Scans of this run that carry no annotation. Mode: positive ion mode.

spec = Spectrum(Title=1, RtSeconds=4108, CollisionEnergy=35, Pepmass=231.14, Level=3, msms={50.9271: 25, 96.6866: 33, 125.0796: 28, 130.9334: 37, 135.2839: 46, 147.1032: 60, 149.2472: 21, 159.1303: 45, 161.1743: 94, 170.9561: 54, 172.7861: 34, 175.1196: 106, 187.1568: 67, 203.2741: 350, 213.2076: 999})

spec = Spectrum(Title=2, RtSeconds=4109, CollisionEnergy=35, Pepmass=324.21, msms={212.1093: 25, 268.1257: 999, 278.1871: 54, 306.1575: 84})

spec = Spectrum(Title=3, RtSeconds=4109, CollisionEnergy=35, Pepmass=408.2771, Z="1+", msms={161.0215: 28, 196.0855: 34, 200.8239: 54, 213.0280: 33, 241.9267: 97, 254.1264: 52, 285.2328: 72, 308.9959: 168, 314.3204: 42, 318.1658: 55, 332.0219: 44, 336.1440: 23, 337.3554: 41, 347.2588: 67, 354.0856: 61, 355.3416: 64, 364.2530: 121, 371.1911: 25, 372.2242: 41, 373.0050: 80, 390.2325: 999, 391.1830: 127, 399.0002: 65})

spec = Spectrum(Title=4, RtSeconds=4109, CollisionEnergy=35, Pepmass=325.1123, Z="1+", msms={145.0323: 99, 161.9767: 146, 165.7986: 139, 171.0054: 198, 172.1172: 76, 190.8720: 53, 268.0980: 277, 270.1530: 793, 271.9574: 116, 284.0796: 87, 284.8042: 100, 289.7777: 486, 308.1396: 999})

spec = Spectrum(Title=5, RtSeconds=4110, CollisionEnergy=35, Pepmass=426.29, msms={215.7843: 52, 225.9406: 199, 261.7904: 193, 336.1498: 141, 344.4139: 65, 357.3085: 43, 380.3549: 671, 385.2392: 245, 387.2344: 187, 390.4716: 202, 403.3741: 100, 408.2562: 999, 409.2592: 298})

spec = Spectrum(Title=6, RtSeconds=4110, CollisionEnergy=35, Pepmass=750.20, msms={391.0219: 355, 484.2425: 167, 514.5997: 227, 564.4803: 232, 568.6381: 206, 570.4263: 469, 675.4816: 219, 691.0727: 123, 704.7881: 255, 713.4101: 201, 731.6620: 999})

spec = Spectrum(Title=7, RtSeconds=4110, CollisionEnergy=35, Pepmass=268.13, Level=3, msms={212.0674: 999, 252.0860: 52})

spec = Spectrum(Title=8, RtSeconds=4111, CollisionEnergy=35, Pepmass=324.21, msms={212.0708: 41, 268.1719: 999, 278.2018: 64, 306.1485: 74})

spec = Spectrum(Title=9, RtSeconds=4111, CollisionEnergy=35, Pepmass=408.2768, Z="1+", msms={223.1300: 245, 242.1097: 197, 298.2800: 179, 306.0446: 180, 315.3680: 44, 318.3946: 51, 334.3923: 60, 337.2469: 66, 344.0279: 351, 346.3916: 294, 351.0538: 106, 356.7132: 48, 360.1017: 82, 362.1949: 219, 366.3822: 135, 373.9120: 193, 376.7983: 293, 380.4352: 38, 390.2956: 999, 391.0925: 208})

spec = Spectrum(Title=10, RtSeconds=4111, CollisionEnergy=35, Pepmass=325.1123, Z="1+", msms={132.0880: 26, 193.9175: 24, 213.1266: 65, 217.1764: 38, 222.1275: 25, 223.0557: 40, 233.1144: 47, 236.1444: 84, 248.0757: 31, 253.7640: 30, 259.9858: 96, 268.1982: 141, 269.2629: 999, 270.3384: 204, 271.9257: 161, 278.1673: 24, 280.0781: 76, 285.2303: 28, 288.2108: 37, 289.8341: 622, 295.2619: 44, 296.1758: 35, 306.2089: 23, 307.2130: 118, 308.2539: 468, 309.1995: 35, 310.2463: 25, 316.7806: 114})

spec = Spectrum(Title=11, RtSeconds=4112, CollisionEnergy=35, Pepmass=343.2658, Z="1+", msms={181.1662: 23, 193.1205: 20, 237.0707: 27, 243.1486: 21, 253.1402: 53, 258.9288: 42, 276.0178: 28, 294.1695: 30, 297.2494: 35, 307.3306: 47, 315.2023: 28, 325.3137: 999, 325.9982: 33})

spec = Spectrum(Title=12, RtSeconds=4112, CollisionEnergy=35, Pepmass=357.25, msms={195.0695: 27, 213.1047: 39, 245.2144: 64, 299.2369: 22, 308.1313: 43, 313.2856: 49, 321.3030: 87, 326.1983: 30, 339.3611: 999})

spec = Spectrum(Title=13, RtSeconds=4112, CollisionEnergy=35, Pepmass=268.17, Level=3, msms={212.0341: 999, 252.1460: 102})

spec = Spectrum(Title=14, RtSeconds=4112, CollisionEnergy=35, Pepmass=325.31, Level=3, msms={94.8599: 57, 108.9904: 37, 121.1732: 37, 123.0160: 57, 126.8114: 48, 129.0127: 105, 131.1201: 64, 145.1623: 46, 151.1043: 59, 155.1943: 56, 171.1341: 68, 177.4488: 33, 183.1474: 41, 185.0277: 141, 197.1863: 129, 201.1497: 59, 203.2216: 56, 211.3259: 54, 225.1947: 55, 242.8592: 42, 247.2072: 469, 251.5941: 36, 252.9875: 39, 271.3032: 84, 273.1256: 54, 279.2061: 55, 283.1335: 66, 307.2693: 999})

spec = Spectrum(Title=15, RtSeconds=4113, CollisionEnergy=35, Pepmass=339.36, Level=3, msms={135.1024: 38, 163.3106: 205, 171.0894: 24, 173.2897: 20, 175.1351: 25, 179.2365: 29, 182.9365: 35, 187.0962: 88, 203.0947: 31, 205.2386: 39, 217.2162: 114, 221.0379: 22, 227.0220: 77, 241.3377: 45, 243.0854: 20, 269.1982: 36, 279.2044: 36, 303.1984: 128, 311.3260: 109, 321.2518: 999, 322.3530: 87})

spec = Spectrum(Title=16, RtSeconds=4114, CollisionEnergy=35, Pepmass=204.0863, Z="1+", msms={95.9333: 175, 96.9467: 28, 113.9819: 713, 125.9927: 254, 126.8904: 30, 138.0078: 317, 144.0610: 122, 144.9553: 22, 150.0132: 60, 155.9263: 188, 168.0013: 999, 186.0429: 394})

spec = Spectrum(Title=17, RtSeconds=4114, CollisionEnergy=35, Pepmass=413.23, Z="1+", msms={184.0262: 36, 223.2451: 42, 229.0587: 32, 241.1884: 122, 257.1431: 39, 265.0163: 85, 269.2141: 105, 282.2299: 107, 284.9684: 90, 290.3093: 49, 291.0919: 104, 297.1072: 58, 301.1472: 68, 310.1202: 36, 311.2189: 121, 313.1880: 144, 319.2892: 52, 325.2612: 189, 327.1956: 44, 339.2054: 106, 341.0571: 65, 352.1964: 40, 353.1870: 71, 367.1978: 117, 394.7762: 247, 395.4075: 999, 397.2445: 28, 404.4699: 31})

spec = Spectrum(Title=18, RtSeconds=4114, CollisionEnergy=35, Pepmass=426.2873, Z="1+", msms={176.1171: 433, 221.2259: 335, 278.2534: 519, 297.2391: 206, 298.0084: 178, 336.2411: 410, 340.7121: 465, 354.2592: 121, 383.9566: 528, 398.2755: 99, 408.3436: 999, 409.3196: 121})

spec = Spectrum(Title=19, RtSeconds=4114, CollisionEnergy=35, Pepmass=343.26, msms={307.2877: 57, 325.2520: 999, 326.0245: 22})

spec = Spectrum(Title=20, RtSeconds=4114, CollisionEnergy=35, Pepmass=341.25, msms={121.0956: 41, 124.0752: 30, 132.9362: 25, 143.0257: 30, 165.2002: 20, 205.2029: 37, 207.1520: 30, 227.0373: 97, 251.1921: 25, 253.0456: 32, 269.1777: 57, 274.9564: 48, 277.1632: 38, 289.2120: 24, 294.9858: 21, 296.0308: 100, 303.7632: 32, 305.1193: 40, 311.3340: 35, 323.2669: 999, 331.6587: 56, 332.3547: 38})

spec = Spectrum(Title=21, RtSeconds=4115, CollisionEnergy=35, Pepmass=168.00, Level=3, msms={96.1379: 42, 109.9469: 696, 121.9710: 59, 125.8719: 758, 127.0018: 104, 137.9408: 379, 140.0902: 58, 149.9787: 999})

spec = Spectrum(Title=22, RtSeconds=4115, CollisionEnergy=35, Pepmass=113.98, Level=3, msms={95.9720: 999})

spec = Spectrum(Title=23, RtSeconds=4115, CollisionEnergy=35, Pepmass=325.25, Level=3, msms={123.2122: 77, 149.1916: 40, 157.0774: 39, 167.2087: 43, 183.0843: 78, 192.9612: 81, 209.2538: 87, 219.3049: 124, 242.7231: 86, 247.2433: 461, 253.2251: 63, 265.2161: 67, 268.9427: 111, 297.3581: 48, 307.3456: 999})

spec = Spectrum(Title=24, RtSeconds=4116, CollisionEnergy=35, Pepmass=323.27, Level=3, msms={135.0518: 746, 151.0499: 354, 158.6829: 138, 161.0236: 424, 181.2668: 330, 183.5802: 205, 195.0515: 124, 211.1398: 181, 235.0905: 547, 242.6269: 650, 247.1348: 435, 261.0822: 459, 277.4806: 124, 281.1592: 641, 287.3995: 999, 290.9968: 496, 295.4891: 158, 305.2115: 979})

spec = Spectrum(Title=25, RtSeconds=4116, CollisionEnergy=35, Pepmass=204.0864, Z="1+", msms={95.8939: 172, 96.8838: 23, 113.9982: 676, 125.9797: 200, 126.8845: 35, 137.9241: 280, 143.9678: 134, 144.9826: 28, 149.9829: 85, 156.0432: 167, 167.9902: 999, 186.0042: 285})

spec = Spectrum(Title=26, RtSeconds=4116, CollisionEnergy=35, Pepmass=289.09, msms={126.9294: 671, 130.9466: 59, 144.8875: 318, 157.1641: 66, 171.0251: 51, 176.9954: 33, 179.0517: 36, 200.8748: 33, 203.2459: 59, 205.2357: 49, 223.0754: 28, 241.1348: 51, 242.9511: 137, 247.0434: 23, 252.9366: 236, 258.2995: 222, 261.3061: 52, 270.3363: 115, 271.1055: 999, 272.1723: 77, 274.1476: 91, 280.2367: 321})

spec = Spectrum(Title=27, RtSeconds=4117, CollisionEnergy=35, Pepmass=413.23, msms={140.8934: 56, 219.9663: 64, 228.9917: 149, 240.2075: 83, 255.1804: 50, 267.9606: 82, 270.0330: 90, 271.2874: 79, 277.2309: 72, 283.3556: 180, 285.2078: 72, 295.9698: 87, 297.2283: 79, 299.2253: 127, 301.1445: 97, 311.3760: 75, 313.1854: 108, 313.9183: 63, 319.3462: 83, 325.2921: 314, 327.2407: 109, 339.3740: 60, 353.3416: 49, 367.3440: 88, 377.2422: 148, 395.2132: 999, 403.7694: 95, 404.4812: 170})

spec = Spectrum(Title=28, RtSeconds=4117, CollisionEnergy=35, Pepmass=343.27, msms={199.9799: 22, 217.1680: 23, 288.8563: 35, 307.0549: 38, 325.2738: 999})

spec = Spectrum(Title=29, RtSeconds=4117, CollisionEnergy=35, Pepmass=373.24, msms={133.0056: 141, 228.9913: 297, 257.0410: 400, 314.0984: 108, 337.3921: 186, 355.2159: 999})

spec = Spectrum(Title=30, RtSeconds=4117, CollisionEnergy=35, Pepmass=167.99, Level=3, msms={97.1970: 49, 109.3914: 142, 110.0490: 735, 121.9864: 56, 124.8672: 22, 125.9290: 896, 126.9147: 97, 137.9523: 441, 139.9347: 37, 149.9865: 999})

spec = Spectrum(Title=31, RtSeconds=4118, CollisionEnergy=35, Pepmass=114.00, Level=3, msms={95.8747: 999})

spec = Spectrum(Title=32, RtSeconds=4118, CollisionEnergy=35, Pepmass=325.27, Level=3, msms={114.8425: 74, 136.7336: 117, 141.0858: 132, 143.1826: 44, 154.9792: 165, 157.1014: 154, 159.0319: 135, 163.0522: 171, 169.0532: 167, 170.9183: 56, 180.2362: 147, 181.0962: 64, 188.9910: 214, 200.9294: 64, 225.2980: 71, 227.2569: 95, 247.2276: 457, 263.2439: 111, 269.2381: 157, 279.2506: 330, 281.2783: 123, 296.8838: 165, 307.2806: 999})

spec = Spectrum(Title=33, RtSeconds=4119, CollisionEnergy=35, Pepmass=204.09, msms={95.9475: 142, 113.9423: 600, 126.0068: 206, 126.9506: 32, 137.9518: 314, 143.9434: 133, 145.0341: 28, 149.9785: 85, 155.9888: 146, 162.0583: 40, 167.9298: 999, 186.0856: 344})

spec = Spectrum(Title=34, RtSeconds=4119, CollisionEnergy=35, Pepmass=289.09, msms={122.9227: 20, 127.0079: 739, 138.0104: 24, 156.9432: 40, 176.8051: 31, 180.9120: 35, 183.1178: 28, 191.1003: 46, 193.0371: 31, 198.9372: 88, 204.1507: 30, 214.7769: 26, 222.9370: 232, 229.2570: 36, 235.1542: 154, 244.8940: 32, 247.0772: 45, 253.0872: 352, 271.0591: 999, 280.1323: 134})

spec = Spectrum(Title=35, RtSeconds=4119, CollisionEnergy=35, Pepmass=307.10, msms={98.9194: 23, 126.9981: 27, 145.0141: 270, 189.0690: 37, 199.1704: 32, 211.0713: 29, 220.0789: 42, 225.1220: 33, 229.1200: 35, 241.1163: 24, 253.0928: 56, 260.9435: 69, 263.0657: 29, 265.2427: 72, 271.0638: 194, 288.1100: 69, 289.0883: 999})

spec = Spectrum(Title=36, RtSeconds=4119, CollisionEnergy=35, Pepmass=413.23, msms={125.0347: 91, 139.0782: 35, 159.1634: 31, 185.1440: 85, 196.9267: 49, 221.2563: 40, 234.2690: 42, 240.2474: 91, 255.2215: 165, 257.2877: 110, 261.2516: 45, 269.2161: 113, 270.9998: 127, 283.2550: 64, 285.3234: 39, 287.2236: 51, 299.2462: 122, 301.2034: 47, 303.2530: 51, 323.1552: 75, 325.3184: 244, 327.3142: 206, 355.3527: 33, 369.1953: 71, 377.2326: 114, 394.7681: 176, 395.3880: 999, 404.3146: 61})

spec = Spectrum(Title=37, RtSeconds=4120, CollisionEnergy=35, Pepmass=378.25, msms={119.0070: 217, 123.0773: 128, 139.0230: 123, 144.9465: 101, 155.0260: 55, 161.2087: 80, 164.2021: 82, 168.8895: 304, 172.8397: 91, 188.9818: 270, 198.2402: 138, 211.1661: 80, 216.1378: 112, 234.7346: 81, 249.1878: 54, 261.9683: 205, 277.3348: 112, 289.1912: 165, 290.1624: 189, 298.1105: 123, 309.2803: 65, 327.1829: 312, 331.8118: 101, 342.8394: 474, 346.3899: 90, 360.2081: 999, 361.0354: 950, 368.7029: 59})

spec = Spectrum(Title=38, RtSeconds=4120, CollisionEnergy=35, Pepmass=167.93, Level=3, msms={67.9208: 61, 85.8806: 25, 98.1465: 41, 109.1833: 46, 109.9418: 948, 122.1482: 83, 123.7664: 33, 126.0639: 999, 126.9783: 121, 138.0597: 230, 140.0829: 45, 149.8357: 989})

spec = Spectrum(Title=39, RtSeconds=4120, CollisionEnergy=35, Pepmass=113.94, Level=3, msms={95.9556: 999})

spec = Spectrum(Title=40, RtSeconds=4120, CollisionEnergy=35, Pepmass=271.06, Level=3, msms={136.9626: 336, 149.1711: 677, 157.0502: 271, 161.1376: 310, 175.1868: 197, 189.8215: 710, 195.0329: 999, 212.9147: 206, 214.9322: 206, 229.2490: 341, 234.9796: 564, 243.0182: 563})

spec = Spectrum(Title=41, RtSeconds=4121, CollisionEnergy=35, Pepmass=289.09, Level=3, msms={145.0300: 55, 189.0955: 204, 191.2417: 33, 211.2699: 123, 212.8698: 52, 225.2545: 85, 231.0091: 52, 233.3392: 42, 241.1849: 58, 243.1418: 68, 247.2965: 171, 256.2143: 26, 261.0030: 303, 271.0167: 999, 274.1055: 453})

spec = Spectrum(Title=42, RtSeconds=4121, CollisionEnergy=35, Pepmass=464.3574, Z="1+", msms={326.2820: 35, 428.3957: 173, 446.3741: 999, 447.3654: 77})

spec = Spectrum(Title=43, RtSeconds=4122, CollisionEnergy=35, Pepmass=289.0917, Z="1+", msms={110.8738: 32, 123.0588: 67, 126.9622: 999, 161.1899: 27, 168.9961: 274, 175.1894: 67, 200.0819: 43, 207.0541: 45, 211.0418: 45, 225.1838: 40, 235.2853: 91, 241.2200: 121, 243.1429: 47, 252.9019: 603, 257.9256: 21, 258.8445: 225, 271.1204: 541, 280.0071: 208})

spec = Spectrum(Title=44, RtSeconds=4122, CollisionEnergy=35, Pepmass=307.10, msms={98.9745: 29, 118.8816: 23, 139.1816: 20, 145.0191: 259, 162.9961: 35, 168.9081: 29, 191.1466: 38, 205.0255: 25, 211.1022: 44, 217.1388: 70, 230.9993: 22, 243.0899: 65, 245.1907: 36, 263.2888: 49, 265.2262: 46, 271.1490: 31, 285.1896: 46, 289.1016: 999, 289.7986: 22, 298.1831: 116})

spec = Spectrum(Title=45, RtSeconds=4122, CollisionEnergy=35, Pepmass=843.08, msms={287.1349: 523, 479.8768: 921, 545.9230: 542, 624.6245: 999, 651.5966: 248, 699.9340: 248, 708.7170: 274, 768.2065: 275, 773.8608: 224, 826.2598: 875})

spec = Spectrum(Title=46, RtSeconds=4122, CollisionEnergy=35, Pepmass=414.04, msms={178.9840: 73, 213.0910: 71, 243.1877: 68, 253.9343: 84, 255.0835: 110, 257.2420: 194, 265.2522: 115, 269.0276: 115, 281.9940: 97, 283.1214: 169, 285.1316: 107, 295.9424: 102, 297.2390: 118, 299.2616: 107, 311.1852: 220, 312.3633: 94, 313.1783: 120, 319.3100: 119, 323.9645: 671, 325.2723: 460, 327.2030: 155, 339.2587: 158, 340.3012: 119, 341.2307: 202, 377.2859: 68, 378.4561: 97, 395.2776: 999, 396.2573: 662})

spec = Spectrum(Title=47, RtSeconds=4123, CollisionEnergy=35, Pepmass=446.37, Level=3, msms={302.2795: 20, 326.3267: 147, 350.3835: 57, 368.4951: 91, 380.5746: 21, 398.7618: 22, 410.3563: 98, 428.4526: 999})

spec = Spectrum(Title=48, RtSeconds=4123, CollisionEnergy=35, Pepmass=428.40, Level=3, msms={156.1136: 54, 276.8438: 177, 284.4554: 187, 362.6147: 38, 368.3502: 468, 380.2064: 302, 398.2832: 592, 410.2524: 999})

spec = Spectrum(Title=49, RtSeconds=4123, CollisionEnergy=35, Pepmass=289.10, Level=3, msms={100.8985: 75, 131.0672: 105, 146.9941: 155, 156.2108: 45, 172.9035: 135, 175.1183: 77, 189.1373: 112, 197.2699: 85, 211.1591: 208, 216.9790: 57, 228.2292: 198, 243.2829: 370, 247.1841: 482, 253.1261: 110, 256.1779: 234, 261.0986: 539, 271.0862: 999, 274.2515: 530})

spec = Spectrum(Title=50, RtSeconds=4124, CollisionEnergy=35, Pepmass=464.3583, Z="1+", msms={326.2922: 38, 410.2693: 23, 428.3978: 252, 435.2709: 25, 446.4044: 999, 447.2431: 61})

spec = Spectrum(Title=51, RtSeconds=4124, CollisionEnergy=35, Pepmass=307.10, msms={117.0762: 22, 133.0358: 26, 144.9892: 269, 181.1302: 85, 189.1454: 49, 209.1045: 65, 221.2812: 97, 233.1348: 26, 235.0630: 23, 249.2643: 46, 252.7225: 77, 265.2359: 126, 270.9791: 169, 277.3099: 80, 289.1136: 999, 290.1810: 44})

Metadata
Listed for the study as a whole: food metagenome, blank sample
Mass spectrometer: LTQ-FT (Thermo Fisher Scientific)
This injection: organism: food metagenome; food: Honey
Study: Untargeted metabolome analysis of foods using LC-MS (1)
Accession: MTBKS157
